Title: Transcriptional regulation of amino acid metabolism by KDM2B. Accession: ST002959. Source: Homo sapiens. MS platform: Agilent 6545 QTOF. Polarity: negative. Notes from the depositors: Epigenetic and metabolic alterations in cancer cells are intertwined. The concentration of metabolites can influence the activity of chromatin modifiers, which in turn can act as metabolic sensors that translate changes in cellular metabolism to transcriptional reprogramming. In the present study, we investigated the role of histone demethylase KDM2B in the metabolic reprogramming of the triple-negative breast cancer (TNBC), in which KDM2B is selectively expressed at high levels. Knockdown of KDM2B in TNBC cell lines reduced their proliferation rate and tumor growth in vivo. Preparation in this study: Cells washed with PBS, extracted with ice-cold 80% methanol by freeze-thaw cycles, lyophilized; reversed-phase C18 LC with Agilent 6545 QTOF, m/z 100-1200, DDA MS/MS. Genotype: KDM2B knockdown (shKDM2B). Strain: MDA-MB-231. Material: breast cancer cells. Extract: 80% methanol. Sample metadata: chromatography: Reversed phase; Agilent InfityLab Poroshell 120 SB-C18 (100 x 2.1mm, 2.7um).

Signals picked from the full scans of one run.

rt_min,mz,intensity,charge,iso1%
11.05,320.9983,9.6e4,-,-
11.05,357.1014,8.9e4,-,-
11.05,250.9943,7.9e4,-,-
11.05,356.0235,4.5e4,-,-
11.06,317.0067,6.1e4,-,-
11.06,281.0453,5.6e4,-,-
11.07,222.9993,1.1e5,-,-
11.10,245.1395,2.0e5,-,-
11.10,288.9916,9.2e4,-,-
11.10,287.1401,7.5e4,1,19
11.11,423.1241,1.1e5,1,18
11.11,206.0496,3.6e4,-,-
11.12,243.1602,5.8e4,1,19
11.13,224.9943,7.8e4,1,12
11.13,259.1549,6.8e4,-,-
11.13,281.0045,4.6e4,-,-
11.13,459.0476,4.4e4,-,-
11.15,227.1282,8.2e4,-,-
11.16,333.0185,1.3e5,-,-
11.16,202.0185,5.6e4,-,-
11.18,409.0504,4.4e4,1,20
11.18,273.1346,1.1e5,-,-
11.18,363.0287,6.2e4,-,-
11.20,345.0176,5.4e4,-,-
11.21,294.9822,3.0e5,-,-
11.21,197.0024,4.3e4,-,-
11.21,185.0811,4.0e4,-,-
11.21,321.0569,1.0e5,-,-
11.24,258.1713,1.2e5,-,-
11.24,347.0333,8.3e4,-,-
11.24,439.0036,4.1e4,-,-
11.25,236.0958,1.5e5,-,-
11.25,365.0240,1.2e5,-,-
11.26,461.1927,4.3e4,1,23
11.27,273.0168,2.9e5,-,-
11.27,180.9877,5.2e4,-,-
11.27,697.8725,3.7e4,2,80
11.28,267.0771,1.8e5,1,25
11.28,303.0551,1.8e5,-,-
11.28,120.0442,1.0e5,-,-
11.28,459.0471,5.0e4,-,-
11.29,215.0415,4.0e4,-,-
11.30,319.0381,1.5e5,-,-
11.31,407.0352,4.5e4,-,-
11.33,367.0030,9.7e4,-,-
11.34,364.1883,1.4e5,-,-
11.34,318.1817,5.1e4,1,16
11.34,455.0354,3.5e4,-,-
11.35,303.0076,1.1e5,-,-
11.35,257.1397,3.1e5,1,14
11.35,229.0088,6.6e4,-,-
11.35,253.0101,6.1e4,1,13
11.35,377.0248,5.7e4,-,-
11.35,497.0086,3.8e4,-,-
11.37,713.4020,1.5e5,1,37
11.37,311.0133,7.1e4,-,-
11.38,434.9916,4.3e4,-,-
11.38,483.0288,4.2e4,-,-
11.39,368.9997,1.9e5,-,-
11.39,259.1185,6.0e4,-,-
11.39,281.0453,5.9e4,-,-
11.39,293.0041,5.1e4,-,-
11.39,375.0086,4.8e4,-,-
11.39,271.1555,4.6e4,-,-
11.40,459.0111,4.9e4,-,-
11.40,206.0166,4.9e4,-,-
11.40,374.9901,4.6e4,-,-
11.40,257.0022,4.4e4,-,-
11.41,389.1814,8.4e4,1,17
11.41,376.9866,6.3e4,-,-
11.41,381.0188,1.1e5,-,-
11.41,187.0965,5.8e4,-,-
11.42,185.1176,6.8e4,-,-
11.45,268.9854,8.8e4,-,-
11.46,324.9930,1.1e5,-,-
11.46,298.9961,6.6e4,-,-
11.46,215.1282,6.2e4,-,-
11.46,178.1226,5.1e4,-,-
11.47,221.1288,2.1e5,1,14
11.47,267.1351,7.1e4,1,20
11.47,302.0306,3.7e4,-,-
11.48,479.0177,5.0e4,-,-
11.49,223.0972,2.2e5,1,16
11.49,288.9916,9.4e4,-,-
11.49,346.0572,4.6e4,-,-
11.49,315.1816,4.0e4,-,-
11.50,320.9983,1.1e5,-,-
11.50,367.0203,9.2e4,-,-
11.51,259.1549,4.2e4,-,-
11.52,247.0280,1.1e5,-,-
11.52,413.0258,9.6e4,-,-
11.52,273.1346,8.0e4,-,-
11.53,207.0460,4.9e4,-,-
11.55,381.1675,1.2e5,1,21
11.55,346.0681,5.6e4,-,-
11.55,180.9878,5.6e4,-,-
11.56,300.0628,1.4e5,-,-
11.56,336.0393,1.4e5,-,-
11.56,278.9874,1.0e5,-,-
11.56,281.0027,1.0e5,-,-
11.56,222.9993,8.6e4,1,7
11.56,427.0412,7.4e4,1,27
11.56,338.0355,4.3e4,-,-
11.56,264.0366,1.0e5,-,-
11.56,241.1444,5.5e4,-,-
11.56,374.0136,4.8e4,-,-
11.56,441.0202,4.5e4,-,-
11.56,487.0049,3.9e4,-,-
11.57,228.9896,4.7e4,-,-
11.57,469.0135,4.7e4,-,-
11.58,244.9850,6.1e4,-,-
11.59,309.1016,4.5e4,-,-
11.60,365.0236,1.2e5,-,-
11.60,483.1691,4.5e4,1,31
11.60,489.1986,4.3e4,1,28
11.60,99.0073,3.9e4,-,-
11.61,367.0646,1.4e5,1,27
11.61,247.0002,1.0e5,-,-
11.61,187.1329,6.3e4,-,-
11.61,259.1183,5.3e4,-,-
11.63,229.0088,3.7e4,-,-
11.66,374.9902,6.2e4,-,-
11.69,377.0247,6.1e4,-,-
11.69,245.1393,5.7e4,-,-
11.69,228.9896,4.3e4,-,-
11.70,337.0289,2.2e5,-,-
11.70,268.9852,9.3e4,-,-
11.70,173.0269,8.6e4,-,-
11.70,206.0496,4.3e4,-,-
11.70,231.1599,3.9e4,-,-
11.72,242.9853,5.2e4,-,-
11.74,343.0197,1.0e5,1,13
11.74,385.1872,3.9e4,-,-
11.75,358.9955,3.3e5,1,10
11.75,379.0396,6.9e4,-,-
11.75,411.0469,6.5e4,-,-
11.76,209.0943,1.3e5,1,11
11.76,416.9999,1.1e5,-,-
11.77,287.0124,1.1e5,-,-
11.77,173.0447,9.1e4,-,-
11.77,451.0024,8.4e4,-,-
11.77,461.0443,4.7e4,-,-
11.78,289.1656,7.0e4,-,-
11.78,729.5765,4.9e4,1,42
11.78,511.0234,4.0e4,-,-
11.81,427.0208,6.8e4,-,-
11.81,215.1281,2.1e5,-,-
11.81,292.9867,7.4e4,-,-
11.83,487.0047,3.7e4,-,-
11.84,188.9507,1.9e5,-,-
11.84,206.0164,4.8e4,-,-
11.85,401.0055,1.8e5,-,-
11.85,259.1549,1.1e5,1,14
11.86,329.0042,1.6e5,-,-
11.86,253.1082,1.4e5,1,17
11.86,431.0155,1.3e5,-,-
11.86,397.0299,1.2e5,-,-
11.86,347.0334,7.0e4,-,-
11.86,515.0353,3.8e4,-,-
11.89,271.1555,5.8e4,1,20
11.90,264.1374,1.0e5,-,-
11.90,403.1975,9.1e4,1,22
11.90,296.1476,8.2e4,-,-
11.91,296.9975,3.6e5,-,-
11.91,387.0258,2.9e5,-,-
11.91,278.9875,1.1e5,-,-
11.91,445.0323,9.9e4,-,-
11.91,421.1867,4.8e4,-,-
11.91,450.1702,4.1e4,1,28
11.91,273.1710,4.0e4,-,-
11.91,266.1346,3.9e4,-,-
11.94,372.2294,3.2e5,1,18
11.94,408.2062,7.0e4,1,19
11.95,587.7625,1.2e5,2,64
11.95,334.1410,3.0e5,1,18
11.95,414.1513,4.7e4,-,-
11.96,383.0147,1.7e5,-,-
11.96,279.1276,1.3e5,-,-
11.96,251.0539,5.5e4,-,-
11.96,242.9431,3.8e4,-,-
11.97,417.0181,9.9e4,-,-
11.97,193.0898,6.8e4,-,-
11.99,317.0232,9.3e4,-,-
11.99,259.1549,9.1e4,1,12
11.99,258.1712,9.1e4,-,-
12.00,361.0104,1.8e5,1,12
12.00,503.2141,1.2e5,1,24
12.00,329.1908,9.6e4,1,18
12.00,215.1281,8.5e4,-,-
12.00,379.0394,6.4e4,-,-
12.00,459.0481,6.1e4,-,-
12.00,489.0387,4.5e4,-,-
12.00,273.1345,4.1e4,-,-
12.00,529.0312,3.7e4,-,-
12.01,293.1506,1.7e5,-,-
12.01,343.0034,1.6e5,1,12
12.01,339.1557,1.4e5,1,19
12.01,435.0282,7.8e4,1,17
12.01,491.0177,5.2e4,-,-
12.02,326.9887,2.9e5,-,-
